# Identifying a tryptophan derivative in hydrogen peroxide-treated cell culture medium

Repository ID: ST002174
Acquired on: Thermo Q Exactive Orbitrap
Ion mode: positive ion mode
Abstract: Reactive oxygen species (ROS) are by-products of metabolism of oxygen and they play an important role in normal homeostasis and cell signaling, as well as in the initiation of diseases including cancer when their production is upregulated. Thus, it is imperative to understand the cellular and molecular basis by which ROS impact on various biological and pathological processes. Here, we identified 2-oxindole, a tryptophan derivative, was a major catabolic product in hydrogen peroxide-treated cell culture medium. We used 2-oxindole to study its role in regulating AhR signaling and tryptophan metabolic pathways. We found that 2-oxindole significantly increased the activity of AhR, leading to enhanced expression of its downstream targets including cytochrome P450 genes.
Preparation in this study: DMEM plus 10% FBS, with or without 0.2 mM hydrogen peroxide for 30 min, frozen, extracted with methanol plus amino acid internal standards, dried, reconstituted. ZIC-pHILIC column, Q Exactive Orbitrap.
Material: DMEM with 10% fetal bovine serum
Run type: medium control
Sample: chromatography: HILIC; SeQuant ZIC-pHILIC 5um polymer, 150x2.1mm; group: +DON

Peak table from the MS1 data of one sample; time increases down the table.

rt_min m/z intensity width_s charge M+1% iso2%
11.22 135.499 5.9e4 10 - - -
11.22 130.023 5.9e4 14 - - -
11.22 134.636 5.6e4 9 - - -
11.22 78.268 5.4e4 17 - - -
11.22 69.813 4.5e4 30 - - -
11.25 83.060 2.9e5 14 - - -
11.25 365.104 1.9e5 8 - - -
11.25 215.088 1.8e5 12 - - -
11.25 151.056 1.8e5 12 - - -
11.25 174.033 1.5e5 12 - - -
11.25 169.058 1.5e5 13 - - -
11.25 231.066 1.4e5 11 - - -
11.25 176.050 1.1e5 12 - - -
11.25 147.044 9.5e4 10 - - -
11.25 117.056 9.0e4 14 - - -
11.25 101.071 7.5e4 13 - - -
11.25 133.843 7.5e4 30 - - -
11.25 226.195 7.5e4 16 - - -
11.28 152.026 2.4e5 11 - - -
11.28 152.116 1.7e5 12 - - -
11.28 321.071 1.3e5 8 - - -
11.28 196.082 1.3e5 14 - - -
11.28 104.081 1.1e5 14 - - -
11.28 134.091 7.5e4 12 - - -
11.28 152.143 6.4e4 9 - - -
11.28 105.104 5.6e4 12 - - -
11.31 267.097 2.3e5 14 - - -
11.31 151.866 1.4e5 13 - - -
11.31 135.153 1.3e5 13 - - -
11.31 128.018 1.2e5 6 - - -
11.31 82.052 8.4e4 20 - - -
11.31 139.050 8.3e4 34 - - -
11.31 125.082 7.4e4 277 - - -
11.31 301.146 7.1e4 14 - - -
11.31 279.253 6.9e4 30 - - -
11.31 364.268 3.6e4 16 - - -
11.33 148.003 1.4e5 8 - - -
11.36 331.069 2.0e5 8 - - -
11.36 357.140 1.0e5 8 - - -
11.36 360.149 9.4e4 11 - - -
11.36 288.074 7.6e4 10 - - -
11.38 107.066 4.0e5 11 - - -
11.38 155.081 4.0e5 10 - - -
11.38 151.037 2.3e5 11 - - -
11.38 154.039 2.2e5 11 - - -
11.38 175.059 2.0e5 10 - - -
11.38 103.059 1.7e5 10 - - -
11.38 335.158 8.8e4 7 - - -
11.38 174.086 7.8e4 10 - - -
11.41 358.124 4.1e5 11 - - -
11.41 222.028 3.3e5 28 - - -
11.41 89.042 1.8e5 19 - - -
11.41 184.034 1.7e5 20 - - -
11.41 136.051 1.2e5 10 - - -
11.41 448.216 8.2e4 56 - - -
11.41 184.006 8.2e4 16 - - -
11.41 628.319 8.0e4 35 - - -
11.41 461.624 7.9e4 19 - - -
11.41 213.094 6.4e4 16 - - -
11.44 102.055 3.5e5 12 - - -
11.44 412.112 2.8e5 12 - - -
11.44 184.375 2.1e5 13 - - -
11.44 153.180 1.6e5 8 - - -
11.44 336.142 1.4e5 9 - - -
11.44 152.973 1.4e5 10 - - -
11.44 183.771 1.3e5 20 - - -
11.44 348.153 1.2e5 15 - - -
11.44 158.154 1.2e5 17 - - -
11.44 139.119 8.3e4 27 - - -
11.44 78.269 7.4e4 16 - - -
11.44 115.406 6.7e4 28 - - -
11.44 69.814 6.3e4 13 - - -
11.47 166.026 3.2e5 16 - - -
11.47 184.211 3.0e5 19 - - -
11.47 378.123 2.8e5 14 2 55 -
11.47 184.254 2.6e5 20 - - -
11.47 367.267 2.3e5 14 - - -
11.47 184.110 2.0e5 13 - - -
11.47 356.117 1.6e5 9 - - -
11.47 429.101 1.2e5 16 - - -
11.47 359.121 1.0e5 9 - - -
11.47 279.257 1.0e5 29 - - -
11.47 262.128 9.6e4 11 - - -
11.47 100.532 8.9e4 21 - - -
11.47 184.139 8.4e4 16 - - -
11.47 133.844 7.7e4 16 - - -
11.47 281.056 7.0e4 16 - - -
11.47 88.358 6.4e4 16 - - -
11.47 88.357 6.2e4 35 - - -
11.47 736.300 5.8e4 17 - - -
11.49 140.010 1.8e5 19 - - -
11.49 904.798 1.3e5 14 - - -
11.49 180.044 1.1e5 26 - - -
11.49 508.644 1.0e5 8 - - -
11.49 353.436 9.9e4 25 - - -
11.49 441.175 9.9e4 15 - - -
11.49 186.939 9.5e4 11 - - -
11.49 419.314 7.3e4 54 - - -
11.49 166.062 6.3e4 13 - - -
11.49 100.531 6.0e4 34 - - -
